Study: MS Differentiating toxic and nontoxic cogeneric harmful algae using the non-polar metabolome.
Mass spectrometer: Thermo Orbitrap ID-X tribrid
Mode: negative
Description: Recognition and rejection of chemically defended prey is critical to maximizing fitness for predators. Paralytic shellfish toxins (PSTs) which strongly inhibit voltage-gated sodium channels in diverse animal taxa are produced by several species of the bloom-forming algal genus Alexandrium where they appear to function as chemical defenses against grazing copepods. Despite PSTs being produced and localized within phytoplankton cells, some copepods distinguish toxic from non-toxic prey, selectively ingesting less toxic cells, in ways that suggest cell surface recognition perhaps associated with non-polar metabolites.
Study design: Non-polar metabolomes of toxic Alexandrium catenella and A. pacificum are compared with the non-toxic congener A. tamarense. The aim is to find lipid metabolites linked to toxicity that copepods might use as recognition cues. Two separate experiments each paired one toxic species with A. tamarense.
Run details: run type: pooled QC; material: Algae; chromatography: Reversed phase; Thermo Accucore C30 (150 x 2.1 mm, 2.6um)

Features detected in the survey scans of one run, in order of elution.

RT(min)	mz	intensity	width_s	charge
0.05	336.859	3.4e5	4	-
0.05	326.830	1.7e5	4	-
0.12	217.866	1.3e5	9	-
0.13	205.840	1.7e5	14	-
0.14	215.869	1.7e5	12	-
0.15	207.837	1.7e5	12	-
0.49	158.975	1.1e5	24	-
0.64	173.926	1.2e5	33	-
0.66	212.911	1.1e5	12	-
0.67	255.823	5.7e5	2	-
0.67	257.820	5.6e5	2	-
0.67	339.916	5.2e5	2	-
0.67	341.913	5.0e5	2	-
0.67	259.817	2.1e5	2	-
0.67	219.846	1.9e5	2	-
0.67	163.897	1.9e5	10	-
0.68	157.863	4.1e5	2	-
0.68	209.834	3.2e5	2	-
0.68	154.869	2.4e5	3	-
0.68	156.866	1.9e5	2	-
0.68	275.825	1.8e5	3	-
0.68	273.828	1.7e5	2	-
0.68	299.866	1.7e5	2	-
0.68	297.869	1.6e5	2	-
0.68	231.885	1.6e5	2	-
0.68	170.833	1.5e5	40	-
0.68	167.834	1.0e5	3	-
0.69	158.847	2.9e5	3	-
0.69	166.833	1.7e5	3	-
0.69	595.260	1.0e5	3	-
0.70	330.917	5.3e5	2	-
0.70	283.130	5.0e5	12	1
0.70	243.099	2.3e5	11	-
0.70	949.671	1.1e5	3	1
0.71	157.908	5.1e5	7	-
0.71	320.888	4.5e5	2	1
0.71	258.062	1.9e5	8	-
0.71	516.083	1.2e5	6	-
0.71	939.642	1.2e5	7	-
0.71	227.967	1.1e5	4	-
0.71	184.927	1.0e5	6	-
0.71	474.036	1.0e5	6	-
0.72	713.474	6.8e5	11	1
0.72	215.033	3.4e5	7	-
0.72	454.927	3.2e5	7	-
0.72	274.896	1.6e5	4	-
0.72	389.937	1.6e5	8	-
0.72	408.934	1.4e5	6	-
0.72	294.953	1.2e5	6	-
0.72	456.925	1.2e5	7	-
0.72	181.017	1.1e5	3	-
0.72	328.917	1.1e5	6	-
0.72	275.960	1.1e5	6	-
0.72	514.884	1.1e5	5	-
0.72	435.870	1.0e5	5	-
0.73	340.946	4.8e5	7	1
0.73	356.853	3.4e5	6	1
0.73	491.892	3.2e5	7	-
0.73	222.969	2.4e5	7	-
0.73	462.802	1.8e5	4	-
0.73	359.850	1.5e5	4	-
0.73	150.947	1.5e5	5	-
0.73	351.075	1.4e5	4	-
0.73	288.820	1.1e5	5	-
0.73	290.817	1.1e5	5	-
0.73	597.840	1.1e5	5	-
0.73	224.966	1.1e5	5	-
0.73	222.815	1.1e5	3	-
0.73	333.915	1.0e5	6	-
0.74	226.966	6.0e5	9	-
0.74	320.889	5.8e5	4	1
0.74	444.898	5.6e5	6	1
0.74	480.863	5.4e5	6	1
0.74	492.889	4.9e5	7	1
0.74	209.962	2.3e5	8	-
0.74	348.821	1.9e5	6	-
0.74	380.844	1.9e5	6	-
0.74	464.799	1.7e5	4	-
0.74	596.839	1.5e5	6	-
0.74	502.857	1.5e5	4	-
0.74	594.842	1.5e5	5	-
0.74	460.805	1.5e5	4	-
0.74	296.851	1.4e5	4	-
0.74	550.848	1.4e5	6	-
0.74	598.837	1.3e5	4	-
0.74	475.829	1.3e5	5	-
0.74	294.039	1.2e5	6	-
0.74	428.835	1.1e5	3	-
0.74	449.082	9.9e4	7	-
0.75	472.831	4.5e5	6	1
0.75	380.905	3.9e5	6	1
0.75	470.834	3.2e5	6	-
0.75	324.883	2.2e5	3	-
0.75	586.810	2.2e5	4	1
0.75	388.876	2.1e5	5	-
0.75	558.878	1.9e5	6	1
0.75	314.854	1.8e5	6	-
0.75	512.886	1.8e5	4	-
0.75	224.812	1.7e5	4	-
0.75	390.873	1.7e5	5	-
0.75	584.813	1.6e5	4	1
0.75	504.855	1.5e5	4	-
0.75	426.838	1.4e5	5	-
0.75	346.824	1.3e5	4	-
0.75	486.855	1.3e5	4	-
0.75	207.949	1.3e5	4	-
0.75	540.819	1.2e5	5	-
0.75	494.826	1.2e5	5	-
0.75	191.922	1.1e5	5	-
0.75	264.868	1.1e5	4	-
0.75	224.907	1.1e5	4	-
0.75	163.002	1.1e5	6	-
0.76	266.925	6.7e5	6	-
0.76	330.917	6.4e5	5	1
0.76	482.860	6.1e5	6	1
0.76	490.892	5.5e5	7	-
0.76	358.850	4.2e5	6	-
0.76	248.865	3.7e5	6	-
0.76	310.860	3.7e5	6	1
0.76	436.867	3.3e5	5	1
0.76	434.869	2.4e5	6	-
0.76	398.905	2.2e5	6	-
0.76	269.892	2.1e5	6	-
0.76	289.949	2.1e5	6	-
0.76	212.940	1.9e5	5	-
0.76	471.835	1.9e5	4	-
0.76	271.889	1.8e5	6	-
0.76	378.847	1.7e5	4	-
0.76	350.818	1.6e5	5	-
0.76	152.973	1.6e5	5	-
0.76	226.809	1.5e5	4	-
0.76	214.937	1.4e5	6	-
0.76	298.849	1.3e5	5	-
0.76	266.865	1.3e5	4	-
0.76	302.828	1.3e5	5	-
0.76	318.888	1.2e5	4	-
0.76	152.944	1.2e5	6	-
0.76	300.831	1.2e5	4	-
0.76	182.870	1.0e5	4	-
0.76	316.891	1.0e5	4	-
0.76	290.957	1.0e5	4	-
0.76	424.840	1.0e5	6	-
0.77	370.876	5.4e5	6	1
0.77	206.908	3.3e5	6	-
0.77	360.847	2.7e5	6	1
0.77	165.940	2.2e5	7	-
0.77	208.906	2.1e5	6	-
0.77	233.845	2.1e5	5	-
0.77	238.836	2.0e5	5	-
0.77	284.925	1.8e5	7	-
0.77	448.893	1.5e5	5	-
0.77	447.896	1.4e5	6	-
0.77	492.829	1.2e5	4	-
0.77	548.851	1.1e5	6	-
0.77	400.902	1.1e5	6	-
0.77	313.858	1.1e5	5	-
0.77	552.846	1.0e5	5	-
0.78	182.930	3.4e5	7	-
0.78	216.981	3.4e5	7	-
0.78	310.070	1.7e5	7	-
0.78	233.928	1.4e5	6	-
0.78	342.943	1.3e5	7	-
0.78	156.912	1.3e5	6	-
0.78	326.920	1.3e5	6	-
0.78	208.956	1.2e5	6	-
0.79	500.921	4.2e5	8	1
0.79	296.078	4.2e5	7	-
0.79	266.044	2.9e5	7	-
0.79	347.090	2.7e5	7	-
0.79	326.065	2.4e5	7	-
0.79	209.944	1.2e5	6	-
0.80	323.090	4.8e5	4	-
0.80	337.106	4.5e5	6	-
0.80	487.306	4.2e5	7	-
0.80	335.090	3.9e5	4	-
0.80	361.106	3.7e5	7	-
0.80	305.080	2.9e5	6	-
0.80	279.064	2.7e5	7	-
0.80	279.101	2.6e5	3	-
0.80	295.096	2.5e5	4	-
0.80	327.041	2.3e5	6	-
0.80	309.075	2.1e5	3	-
0.80	378.140	1.7e5	5	-
0.80	339.103	1.6e5	4	-
0.80	263.070	1.5e5	2	-
0.80	167.002	1.5e5	8	-
0.80	232.998	1.5e5	7	-
0.80	367.098	1.2e5	2	-
0.80	395.111	1.1e5	6	-
0.80	281.062	1.0e5	3	-
0.81	349.106	6.6e5	5	-
0.81	409.164	6.5e5	7	-
0.81	405.132	6.4e5	7	-
0.81	379.153	5.5e5	7	-
0.81	333.111	4.2e5	5	-
0.81	347.126	3.9e5	5	-
0.81	381.132	3.5e5	8	-
0.81	173.030	3.4e5	13	-
0.81	363.158	3.3e5	6	-
0.81	395.148	3.3e5	7	-
